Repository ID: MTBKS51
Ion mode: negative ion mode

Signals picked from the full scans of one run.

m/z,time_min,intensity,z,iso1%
516.047,5.12,8.1e0,-,-
145.929,5.12,7.1e0,-,-
103.923,5.13,1.1e1,-,-
611.107,5.13,8.1e0,-,-
218.866,5.13,7.1e0,-,-
118.992,5.13,5.8e0,-,-
781.301,5.13,4.1e0,-,-
257.139,5.15,1.5e1,-,-
911.297,5.15,9.1e0,-,-
715.261,5.15,4.1e0,-,-
731.059,5.16,1.5e1,-,-
385.109,5.16,3.9e0,-,-
162.982,5.17,1.1e1,-,-
301.110,5.17,8.1e0,-,-
582.084,5.18,1.2e1,-,-
117.935,5.18,9.1e0,-,-
371.115,5.19,2.3e1,-,-
515.161,5.19,1.7e1,-,-
823.309,5.21,1.5e1,-,-
673.256,5.22,7.1e0,-,-
730.065,5.23,1.6e1,-,-
100.934,5.23,1.1e1,-,-
183.017,5.23,1.6e1,-,-
178.979,5.23,1.2e1,-,-
118.992,5.23,1.1e1,-,-
429.191,5.23,7.1e0,-,-
115.924,5.24,1.3e1,-,-
121.029,5.25,3.2e1,-,-
133.015,5.25,1.7e1,-,-
535.319,5.25,6.1e0,-,-
517.152,5.27,8.1e0,-,-
481.103,5.28,3.6e1,-,-
533.029,5.28,1.6e1,-,-
115.006,5.28,6.1e0,-,-
114.933,5.28,6.1e0,-,-
746.313,5.29,1.6e1,-,-
825.281,5.30,6.1e0,-,-
532.095,5.31,2.5e1,-,-
781.314,5.31,2.2e1,-,-
152.896,5.31,1.0e1,-,-
634.075,5.31,1.0e1,-,-
118.997,5.32,6.1e0,-,-
174.878,5.33,1.2e1,-,-
128.928,5.33,5.1e0,-,-
440.169,5.34,1.7e1,-,-
779.309,5.34,8.1e0,-,-
777.329,5.34,2.7e1,-,-
582.079,5.34,1.3e1,-,-
843.327,5.34,4.1e0,-,-
869.295,5.35,1.1e1,-,-
853.303,5.35,3.0e0,-,-
102.949,5.36,2.2e1,-,-
372.051,5.36,1.0e1,-,-
911.299,5.37,6.1e0,-,-
115.920,5.38,1.2e1,-,-
704.260,5.38,1.2e1,-,-
391.205,5.38,4.1e0,-,-
229.031,5.39,7.1e0,-,-
134.987,5.40,1.2e1,-,-
385.154,5.40,2.0e1,-,-
162.979,5.40,1.3e1,-,-
573.163,5.41,8.1e0,-,-
115.928,5.42,1.0e1,-,-
690.103,5.43,2.6e1,-,-
707.133,5.43,1.2e1,-,-
178.984,5.44,1.2e1,-,-
133.015,5.44,9.1e0,-,-
656.093,5.44,6.5e0,-,-
114.953,5.44,6.1e0,-,-
693.103,5.45,1.5e1,-,-
146.942,5.45,1.5e1,-,-
164.052,5.45,4.1e0,-,-
102.952,5.46,2.3e1,-,-
661.273,5.46,1.0e1,-,-
101.943,5.46,6.1e0,-,-
745.270,5.47,7.1e0,-,-
901.287,5.47,6.1e0,-,-
536.327,5.47,4.1e0,-,-
173.874,5.48,1.1e1,-,-
660.268,5.49,1.8e1,-,-
678.166,5.49,1.4e1,-,-
117.930,5.49,9.1e0,-,-
190.927,5.49,7.1e0,-,-
162.836,5.51,3.0e0,-,-
187.099,5.51,2.5e1,-,-
501.161,5.51,1.0e1,-,-
127.871,5.51,8.8e0,-,-
125.098,5.52,1.4e1,-,-
811.301,5.53,8.1e0,-,-
112.991,5.53,6.1e0,-,-
809.294,5.53,4.1e0,-,-
152.914,5.54,4.1e0,-,-
419.128,5.55,1.2e1,-,-
125.877,5.55,9.1e0,-,-
841.314,5.56,6.1e0,-,-
451.068,5.57,1.1e1,-,-
125.873,5.57,1.0e1,-,-
174.886,5.57,4.1e0,-,-
757.243,5.58,2.8e1,-,-
183.017,5.58,1.4e1,-,-
102.950,5.61,2.5e1,-,-
218.870,5.62,1.2e1,-,-
206.977,5.62,1.6e1,-,-
117.934,5.63,8.1e0,-,-
152.910,5.64,5.1e0,-,-
519.323,5.64,4.1e0,-,-
173.872,5.65,1.1e1,-,-
486.084,5.66,1.8e1,-,-
127.871,5.66,7.1e0,-,-
162.986,5.67,1.0e1,-,-
114.940,5.67,6.7e0,-,-
649.241,5.67,5.1e0,-,-
100.934,5.67,1.3e1,-,-
135.904,5.67,6.1e0,-,-
103.922,5.68,1.4e1,-,-
543.177,5.70,2.4e1,-,-
125.874,5.70,8.1e0,-,-
577.170,5.70,6.1e0,-,-
122.896,5.70,5.1e0,-,-
775.332,5.71,3.2e1,-,-
178.982,5.71,9.7e0,-,-
524.372,5.71,6.1e0,-,-
112.987,5.72,1.7e1,-,-
145.933,5.72,1.4e1,-,-
174.874,5.72,7.1e0,-,-
161.894,5.72,5.1e0,-,-
492.120,5.73,1.7e1,-,-
118.991,5.73,6.1e0,-,-
613.169,5.73,1.1e1,-,-
508.107,5.74,2.7e1,-,-
125.877,5.74,1.2e1,-,-
875.227,5.74,3.0e0,-,-
777.300,5.75,1.2e1,-,-
726.066,5.75,8.1e0,-,-
716.049,5.75,6.1e0,-,-
329.133,5.75,5.1e0,-,-
808.309,5.77,2.8e1,-,-
677.138,5.78,2.7e1,-,-
779.303,5.78,2.4e1,-,-
427.160,5.78,1.4e1,-,-
737.119,5.78,2.2e1,-,-
183.018,5.79,2.0e1,-,-
103.920,5.79,1.3e1,-,-
853.017,5.79,4.1e0,-,-
547.083,5.79,3.7e0,-,-
101.939,5.80,8.1e0,-,-
144.928,5.80,6.1e0,-,-
190.939,5.81,5.1e0,-,-
174.876,5.83,9.1e0,-,-
186.883,5.84,3.0e0,-,-
206.970,5.84,1.4e1,-,-
178.983,5.84,1.3e1,-,-
262.865,5.85,6.1e0,-,-
464.111,5.86,1.9e1,-,-
546.115,5.86,1.3e1,1,46
103.923,5.86,1.2e1,-,-
547.106,5.86,8.1e0,-,-
115.922,5.87,1.8e1,-,-
178.977,5.87,1.1e1,-,-
125.871,5.87,1.0e1,-,-
567.205,5.88,6.1e0,-,-
118.936,5.88,6.1e0,-,-
451.226,5.88,5.1e0,-,-
102.949,5.89,2.4e1,-,-
583.273,5.90,4.1e0,-,-
103.919,5.91,1.7e1,-,-
431.123,5.93,2.4e1,-,-
758.263,5.94,5.1e0,-,-
165.904,5.94,4.1e0,-,-
115.925,5.94,1.6e1,-,-
127.865,5.94,8.1e0,-,-
133.015,5.94,7.6e0,-,-
836.369,5.94,6.1e0,-,-
190.882,5.94,4.1e0,-,-
145.933,5.95,9.7e0,-,-
555.040,5.95,7.1e0,-,-
621.339,5.96,7.1e0,-,-
592.172,5.97,2.2e1,-,-
174.883,5.97,9.1e0,-,-
524.362,5.97,5.1e0,-,-
183.017,5.98,1.1e1,-,-
474.099,5.98,1.0e1,-,-
678.128,5.98,5.1e0,-,-
115.920,5.99,1.6e1,-,-
521.127,5.99,9.1e0,-,-
598.016,5.99,6.1e0,-,-
576.037,6.00,2.9e1,-,-
547.035,6.00,2.9e1,-,-
959.302,6.00,1.6e1,-,-
519.314,6.00,2.7e1,-,-
577.034,6.00,2.6e1,-,-
777.307,6.00,8.1e0,-,-
969.234,6.00,8.1e0,-,-
487.141,6.01,2.4e1,-,-
481.103,6.01,1.2e1,-,-
134.989,6.01,8.3e0,-,-
589.042,6.01,7.1e0,-,-
134.872,6.01,5.6e0,-,-
371.118,6.02,3.4e1,-,-
519.327,6.02,2.4e1,-,-
